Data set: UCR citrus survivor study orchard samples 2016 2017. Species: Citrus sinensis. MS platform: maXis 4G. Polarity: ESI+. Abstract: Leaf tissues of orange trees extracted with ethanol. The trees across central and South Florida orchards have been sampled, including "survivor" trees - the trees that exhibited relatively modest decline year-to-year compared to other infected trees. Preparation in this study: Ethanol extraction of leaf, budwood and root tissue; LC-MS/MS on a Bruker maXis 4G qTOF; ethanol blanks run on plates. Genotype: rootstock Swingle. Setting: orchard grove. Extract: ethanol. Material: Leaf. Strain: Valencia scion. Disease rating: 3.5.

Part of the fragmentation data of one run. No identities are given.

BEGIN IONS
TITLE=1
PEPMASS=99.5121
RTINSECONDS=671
88.0048 100
98.0043 77
79.0002 71
97.0079 40
END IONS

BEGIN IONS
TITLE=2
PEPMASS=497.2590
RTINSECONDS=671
335.1495 100
335.2555 69
189.0042 65
337.1417 51
279.0844 46
225.0413 45
332.1541 45
497.2636 34
243.0571 33
157.0117 32
174.9895 29
95.0847 28
203.0224 27
358.1449 27
336.2657 26
97.0281 23
333.1404 23
200.9962 22
339.1449 22
199.0035 20
336.1584 20
479.2979 19
END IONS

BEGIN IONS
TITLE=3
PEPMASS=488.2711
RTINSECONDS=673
488.2729 100
335.1864 83
317.1838 29
336.1979 25
318.1750 17
335.2620 14
91.0368 12
228.0525 11
349.1639 11
305.1353 11
103.0346 8
485.3503 7
105.0662 7
358.1706 7
143.1027 6
221.1246 6
159.1190 5
252.0978 5
403.1322 5
133.1049 5
164.1480 5
277.1348 5
END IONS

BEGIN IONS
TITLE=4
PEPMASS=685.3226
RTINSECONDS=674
685.3217 100
641.3268 44
509.2545 38
612.2868 31
525.2958 26
639.2789 26
642.3340 26
611.2843 26
552.2733 22
595.2863 20
353.2864 18
551.2595 13
510.2869 11
640.2872 11
682.3226 11
478.2375 11
569.2832 11
581.3166 11
337.0998 10
640.3222 10
435.2218 10
613.2629 10
END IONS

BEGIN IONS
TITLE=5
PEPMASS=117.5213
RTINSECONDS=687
104.9362 100
97.9508 90
END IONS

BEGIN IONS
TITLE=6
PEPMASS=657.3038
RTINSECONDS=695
657.3055 100
655.5216 4
478.8500 3
204.0652 3
220.9351 3
285.8247 3
532.6617 3
455.7527 3
541.8802 3
539.2281 3
469.1251 3
360.3156 2
486.8625 2
324.2813 2
422.8202 2
469.1797 2
470.2192 2
459.8593 2
199.1217 2
200.7977 2
352.8739 2
444.7133 2
END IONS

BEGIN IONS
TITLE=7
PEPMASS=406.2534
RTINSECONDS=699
394.7501 100
385.7424 84
395.2434 39
386.2422 31
396.2362 23
386.7365 22
395.7470 20
153.0183 19
91.0343 18
127.0374 17
387.2374 15
384.2619 14
346.7143 13
386.7780 13
387.7369 13
356.2055 12
145.0441 12
386.1165 12
162.9737 11
155.9744 10
394.6876 10
140.0038 10
END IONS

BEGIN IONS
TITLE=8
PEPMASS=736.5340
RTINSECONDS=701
736.5343 100
726.0873 2
320.2610 2
482.3126 2
565.3048 1
612.4644 1
161.1315 1
185.0499 1
734.0071 1
135.1203 1
120.0246 1
585.4703 1
217.0299 1
400.7657 1
734.5492 1
604.7035 1
208.9125 1
217.0839 1
433.2563 1
604.6410 1
163.1103 1
184.0740 1
END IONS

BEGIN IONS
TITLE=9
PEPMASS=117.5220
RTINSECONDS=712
117.9624 100
116.9692 76
116.0690 27
END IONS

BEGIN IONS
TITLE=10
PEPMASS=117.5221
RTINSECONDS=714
116.9699 100
117.9604 87
END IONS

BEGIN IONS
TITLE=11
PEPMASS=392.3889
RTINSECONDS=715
392.3870 100
301.0369 22
322.8636 17
81.0718 16
82.0190 15
349.1361 15
371.7454 13
390.2499 12
149.0199 11
298.3160 11
105.0713 11
270.8276 10
347.8931 10
237.1556 10
374.3679 10
80.9404 9
300.1211 9
332.0804 9
390.1087 9
284.8192 8
342.0737 8
376.3767 8
END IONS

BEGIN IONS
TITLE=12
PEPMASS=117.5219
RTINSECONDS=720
76.9335 100
94.9411 100
END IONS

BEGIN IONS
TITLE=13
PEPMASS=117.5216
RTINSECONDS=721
116.9707 100
117.9580 26
END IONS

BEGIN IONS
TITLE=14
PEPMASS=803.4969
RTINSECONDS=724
799.5242 100
800.5288 44
803.4977 19
520.2947 9
497.3124 9
521.2968 8
801.5352 7
335.2592 5
498.3141 4
335.1519 3
519.2935 3
332.1525 2
522.3056 2
127.0378 2
END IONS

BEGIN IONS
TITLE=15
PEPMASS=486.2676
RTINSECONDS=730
358.1435 100
359.1453 65
486.2640 63
310.1013 56
323.1078 42
311.0977 30
91.0391 21
127.0344 16
161.9478 15
188.9706 15
79.0531 14
145.0512 14
333.1709 13
335.1585 13
313.0313 13
367.6524 13
201.0054 12
204.9962 11
221.0800 11
225.0423 11
405.7499 11
97.0307 11
END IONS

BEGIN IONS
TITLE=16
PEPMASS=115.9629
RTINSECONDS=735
115.9645 100
74.9353 12
END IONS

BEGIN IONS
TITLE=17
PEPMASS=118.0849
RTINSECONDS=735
118.0861 100
112.9527 4
94.9428 3
END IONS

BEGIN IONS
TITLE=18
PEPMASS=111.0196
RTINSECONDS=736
97.0081 100
106.0166 40
88.0021 36
98.0072 22
100.0122 19
101.0115 17
109.0199 17
111.0220 12
89.0050 9
78.9966 7
103.0148 7
87.0057 6
108.0516 6
107.0086 5
87.9171 5
END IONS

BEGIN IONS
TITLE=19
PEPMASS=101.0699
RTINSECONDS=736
101.0702 100
98.0067 13
END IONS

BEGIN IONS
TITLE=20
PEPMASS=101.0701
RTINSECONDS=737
101.0692 100
98.0074 19
99.0043 7
97.0100 5
END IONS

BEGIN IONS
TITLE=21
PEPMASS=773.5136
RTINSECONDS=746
773.5151 100
519.2941 13
495.2980 10
77.0398 6
312.2533 5
547.6646 5
194.9978 5
237.9238 5
708.2084 4
190.9046 4
127.0399 4
520.2979 4
250.2148 3
678.5034 3
497.3152 3
519.1806 3
184.8838 3
385.2908 3
285.0682 3
286.0894 3
337.1754 3
364.8629 3
END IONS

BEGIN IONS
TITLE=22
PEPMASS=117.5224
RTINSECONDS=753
85.0376 100
76.9316 70
END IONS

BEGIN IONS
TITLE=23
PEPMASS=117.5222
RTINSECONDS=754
76.9309 100
END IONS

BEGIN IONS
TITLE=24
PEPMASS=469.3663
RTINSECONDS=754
469.3690 100
284.8179 15
184.8840 15
162.9014 12
225.0700 12
236.9137 10
282.8159 10
353.7960 10
158.9670 8
421.9899 8
262.8630 7
352.8018 7
353.1808 7
425.9749 7
337.1031 6
345.8129 6
239.1564 6
304.9420 6
362.1729 6
381.8015 6
226.9402 6
258.8965 6
END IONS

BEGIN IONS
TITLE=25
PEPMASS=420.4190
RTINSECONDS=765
420.4171 100
135.1178 12
239.1182 11
190.8990 10
91.9805 8
336.3264 7
396.7892 7
362.9186 7
109.0995 6
401.0811 6
191.1759 6
352.3706 6
375.2038 6
379.8623 6
90.9758 5
150.1277 5
284.9996 5
326.0282 5
345.7292 5
352.2279 5
365.3687 5
417.8820 5
END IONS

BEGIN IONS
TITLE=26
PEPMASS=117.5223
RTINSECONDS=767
94.9430 100
END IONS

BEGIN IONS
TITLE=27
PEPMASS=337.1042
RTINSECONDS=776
337.1031 100
81.0662 16
95.0478 15
169.8817 15
146.0992 12
127.0810 11
300.8806 10
97.0962 10
288.9339 9
335.1310 9
128.9527 8
311.8841 6
END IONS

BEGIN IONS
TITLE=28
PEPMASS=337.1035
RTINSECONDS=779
337.1021 100
335.2587 22
184.8816 15
261.2127 12
150.0711 11
304.1973 10
93.0628 7
319.1317 7
296.3324 6
117.9570 6
182.1902 5
190.8995 4
END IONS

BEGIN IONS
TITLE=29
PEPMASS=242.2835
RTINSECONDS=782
242.2797 100
175.9551 15
192.8725 13
184.8832 12
135.9905 11
222.9244 11
142.1588 11
175.0634 10
173.1009 10
218.9951 10
172.9483 8
223.2134 8
141.0685 7
199.0826 7
115.9562 7
90.9770 7
204.0727 6
202.8717 6
200.1065 5
182.8970 5
119.0831 5
END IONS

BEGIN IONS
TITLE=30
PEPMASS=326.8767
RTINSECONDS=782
158.9629 100
90.9758 64
261.8925 46
297.1130 33
233.9000 30
271.0941 28
279.9046 25
239.0665 25
240.0745 22
243.8832 22
238.8773 20
295.6793 18
230.8961 17
251.9078 17
199.9904 17
252.8998 17
289.1847 17
207.0910 16
189.0610 15
228.1366 14
271.0663 14
229.1002 14
END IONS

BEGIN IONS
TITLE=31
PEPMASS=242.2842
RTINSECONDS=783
242.2805 100
189.0564 16
107.9695 12
184.8814 11
126.9638 9
211.8929 9
196.9712 8
158.9503 8
201.0536 8
80.9524 8
159.0403 8
227.0997 7
229.1335 7
114.9526 6
184.0843 6
176.9754 5
182.1259 5
END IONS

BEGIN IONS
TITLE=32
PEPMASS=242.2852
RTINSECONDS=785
242.2878 100
186.2309 19
226.1876 17
182.9011 16
92.9454 12
85.1019 12
168.0762 11
179.9764 10
196.9758 10
215.1048 10
210.8831 8
197.9883 8
90.9694 8
195.1077 8
228.8905 7
216.1473 5
END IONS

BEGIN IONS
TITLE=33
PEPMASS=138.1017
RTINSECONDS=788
138.1007 100
116.9728 23
83.0570 9
110.0683 8
END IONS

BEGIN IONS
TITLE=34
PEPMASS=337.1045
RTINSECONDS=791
337.1075 100
269.8700 16
252.8460 11
308.1360 11
321.2881 10
281.1336 9
295.8822 9
168.9634 8
198.9402 8
203.0451 8
231.0585 8
335.1211 8
296.3261 7
END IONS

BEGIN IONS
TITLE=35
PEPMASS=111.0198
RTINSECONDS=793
97.0080 100
106.0134 26
88.0031 23
111.0195 17
107.0127 11
109.0155 11
97.9950 9
93.0406 8
89.0225 7
98.0632 6
99.8811 5
END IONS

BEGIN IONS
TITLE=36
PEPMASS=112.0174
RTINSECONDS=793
97.0087 100
98.0077 40
88.0034 38
106.0147 36
107.0107 13
109.0156 10
88.0856 8
84.9947 7
110.0153 6
112.0162 5
106.9955 4
100.0145 4
101.0315 4
102.9595 3
END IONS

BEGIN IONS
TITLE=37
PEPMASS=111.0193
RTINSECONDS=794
97.0101 100
106.0154 76
88.0032 34
109.0206 27
98.0037 17
83.0583 16
79.0006 13
100.0106 13
111.0220 6
END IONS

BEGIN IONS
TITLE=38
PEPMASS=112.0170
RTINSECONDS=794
97.0088 100
106.0133 60
98.0086 43
88.0015 31
109.0199 27
107.0111 14
108.0081 8
89.0033 8
78.9988 6
110.0185 5
101.0107 5
END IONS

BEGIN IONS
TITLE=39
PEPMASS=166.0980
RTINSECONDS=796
166.1006 100
124.0851 40
125.0796 18
147.0516 11
156.0262 11
107.0451 9
80.9954 8
148.0829 8
83.0589 5
126.0819 5
139.9816 5
96.9203 5
END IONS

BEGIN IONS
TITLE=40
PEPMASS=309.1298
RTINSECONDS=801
309.1289 100
80.9478 36
90.9711 17
262.8833 14
266.2918 13
140.9052 12
285.1110 11
224.0821 11
160.0371 9
221.9705 9
260.2583 9
99.1154 9
82.9387 8
190.0670 8
111.1233 8
240.9053 8
276.2702 8
91.9724 7
138.8922 7
292.1420 6
107.9665 6
282.8369 5
END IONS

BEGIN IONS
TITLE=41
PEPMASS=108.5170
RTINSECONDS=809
99.5122 100
END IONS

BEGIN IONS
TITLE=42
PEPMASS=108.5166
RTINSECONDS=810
108.5096 100
108.0578 97
107.9656 83
108.6340 55
END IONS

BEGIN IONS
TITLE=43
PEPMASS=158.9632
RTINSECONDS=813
90.9754 100
108.9833 5
114.0901 4
END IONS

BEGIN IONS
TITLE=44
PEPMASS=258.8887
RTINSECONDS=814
90.9757 100
229.0499 39
227.0687 20
243.0638 17
242.1263 10
135.0801 9
190.9061 9
217.0759 9
219.1582 9
200.8685 9
145.0647 9
257.1370 8
85.0999 8
240.9384 7
257.2673 7
197.0950 7
106.0346 6
206.0654 4
END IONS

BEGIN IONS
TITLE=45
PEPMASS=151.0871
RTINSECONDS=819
151.0899 100
110.0709 25
82.9440 22
111.0907 11
END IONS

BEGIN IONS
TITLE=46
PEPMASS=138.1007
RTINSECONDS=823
138.1029 100
80.9483 15
96.0795 6
END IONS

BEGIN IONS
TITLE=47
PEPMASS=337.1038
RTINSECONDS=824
337.1006 100
190.9076 15
318.9648 14
294.1838 14
80.9473 13
268.9564 13
86.0597 12
271.1218 12
242.8435 11
326.1928 11
335.2215 11
202.9689 10
266.9641 10
182.8952 8
331.9379 8
268.9983 8
90.9773 7
132.9883 7
131.0051 6
315.0040 6
188.9111 5
END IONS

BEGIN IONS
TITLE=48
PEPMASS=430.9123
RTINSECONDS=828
226.9507 100
184.8916 25
90.9771 24
362.9268 20
158.9584 13
185.8859 12
147.9958 11
344.8153 9
199.1115 9
292.9967 8
429.1495 8
285.9751 7
80.9444 7
207.0949 7
230.0871 7
429.0262 7
429.2484 7
107.9623 6
244.9723 6
254.9707 6
270.8915 6
393.2104 6
END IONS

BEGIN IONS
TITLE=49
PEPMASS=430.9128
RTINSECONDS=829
226.9507 100
90.9762 51
158.9623 49
265.0220 14
362.9184 14
428.3058 12
262.9913 11
363.1188 11
184.8849 11
222.9733 11
363.0181 11
134.9970 10
316.1210 10
165.0869 10
388.8446 10
349.1393 9
199.9996 9
255.0648 9
429.2697 9
429.3283 8
286.9881 8
289.0863 8
END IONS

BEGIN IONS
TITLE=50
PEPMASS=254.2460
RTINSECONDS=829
254.2446 100
212.2335 25
125.1346 20
173.8550 15
212.2132 12
148.8246 10
184.8830 8
214.2460 6
168.0425 5
197.0828 5
END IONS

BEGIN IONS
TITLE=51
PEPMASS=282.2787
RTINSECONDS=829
282.2758 100
80.9463 13
240.0884 12
97.1028 12
240.2715 12
216.9200 11
263.1502 10
253.8983 9
90.9749 7
138.1356 7
261.8895 7
157.0275 7
114.1298 6
139.1133 6
222.2336 6
259.9017 6
279.8952 5
170.1882 5
208.9877 5
216.7609 5
228.8914 4
240.0366 4
END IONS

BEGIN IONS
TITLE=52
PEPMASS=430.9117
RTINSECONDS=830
226.9484 100
158.9587 58
90.9747 39
294.9363 33
220.8432 21
80.9467 19
184.8886 17
329.7827 15
252.8617 14
289.1403 14
185.8831 13
428.2381 13
151.1104 13
360.2238 13
385.7697 13
365.9824 12
216.9242 11
207.9429 11
227.0832 11
327.1945 11
247.9807 10
410.2443 10
END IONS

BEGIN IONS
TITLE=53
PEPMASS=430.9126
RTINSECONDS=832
226.9484 100
158.9648 20
90.9764 13
294.9301 11
252.8795 11
86.0567 10
134.0886 10
294.9515 10
428.2498 10
429.3797 9
184.8869 9
262.9165 9
260.8779 8
218.0463 8
190.8913 7
226.8958 7
261.0279 7
343.0238 7
362.9188 7
390.9348 7
227.9482 6
428.7330 6
END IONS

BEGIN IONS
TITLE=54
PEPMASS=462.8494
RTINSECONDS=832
226.9509 100
90.9761 69
158.9613 63
226.9083 14
326.8823 13
393.1056 13
175.0366 12
400.1000 10
80.9453 10
296.8626 10
288.8285 9
408.0158 9
306.8880 9
352.8847 9
295.0582 8
295.9416 8
199.9875 8
352.8104 8
418.8349 8
240.9165 8
134.9971 7
184.8912 7
END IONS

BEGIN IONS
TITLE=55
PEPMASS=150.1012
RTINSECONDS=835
150.1022 100
80.9475 18
88.0078 17
82.9435 15
135.0696 14
134.0715 10
124.0868 10
110.0718 5
END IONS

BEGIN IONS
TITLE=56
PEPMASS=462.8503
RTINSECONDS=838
226.9509 100
158.9627 67
90.9767 38
184.8896 11
216.9226 9
115.9621 8
350.8157 8
343.0792 8
162.0198 8
132.9827 7
242.9104 7
107.9665 7
91.9792 6
158.9387 6
340.0424 6
342.9232 6
149.0105 6
251.0747 6
293.0474 6
428.2279 6
175.9512 6
282.8269 6
END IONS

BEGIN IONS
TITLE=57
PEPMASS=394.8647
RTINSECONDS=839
226.9533 100
158.9650 91
393.2081 42
90.9740 23
364.1206 15
197.9659 12
146.8651 11
354.9776 11
375.1861 11
172.9764 10
247.0172 10
393.2667 10
346.7654 10
203.0018 9
254.9804 9
226.9030 8
228.9337 8
393.3013 8
226.9220 8
282.8097 8
326.9260 8
282.9276 7
END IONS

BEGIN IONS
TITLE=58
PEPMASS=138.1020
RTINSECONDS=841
138.1001 100
97.0781 8
121.0747 5
80.9458 5
END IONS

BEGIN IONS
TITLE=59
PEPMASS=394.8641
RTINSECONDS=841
226.9521 100
158.9630 71
393.2087 61
90.9711 21
158.9169 14
129.9918 12
393.2888 11
330.9770 10
370.9800 10
242.9233 9
228.9517 8
231.1172 8
371.9294 8
96.9202 8
184.8860 8
380.0959 7
161.9786 7
120.9847 6
226.9237 6
258.9110 6
324.9868 6
132.9890 6
END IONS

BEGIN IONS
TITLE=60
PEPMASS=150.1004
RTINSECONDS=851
80.9465 100
150.1001 47
82.9440 8
111.0664 8
110.0836 8
121.9684 7
80.9214 6
137.0824 6
END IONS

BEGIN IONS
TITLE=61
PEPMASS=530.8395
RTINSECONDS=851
226.9476 100
158.9619 36
90.9752 32
227.9509 16
132.0367 10
362.9390 10
416.0878 9
460.9742 9
311.9744 8
80.9478 8
184.8771 8
107.9686 7
394.3263 7
236.9969 7
486.9266 7
288.7929 7
316.9739 7
159.9536 6
296.8627 6
364.9944 6
185.8871 6
222.9861 6
END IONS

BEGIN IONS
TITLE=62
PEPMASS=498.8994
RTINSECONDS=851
226.9507 100
158.9619 38
362.9215 29
90.9784 24
82.9438 16
194.0847 15
226.9115 13
107.9677 12
80.9463 12
162.8475 12
430.9257 11
184.8810 10
384.7910 10
81.0290 9
158.8613 9
232.8942 9
338.2247 9
268.9357 9
208.8859 8
216.9183 8
364.9702 8
162.9947 8
END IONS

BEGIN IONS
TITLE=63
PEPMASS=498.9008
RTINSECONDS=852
226.9502 100
158.9632 78
90.9768 35
362.9214 17
302.8046 17
209.2511 17
272.0234 11
430.9274 11
220.9563 10
429.0279 10
438.2399 10
243.9218 9
461.8495 9
175.9502 9
182.8755 9
227.9567 9
248.8546 9
91.9768 8
144.9292 8
212.2366 8
229.9694 8
244.9207 8
END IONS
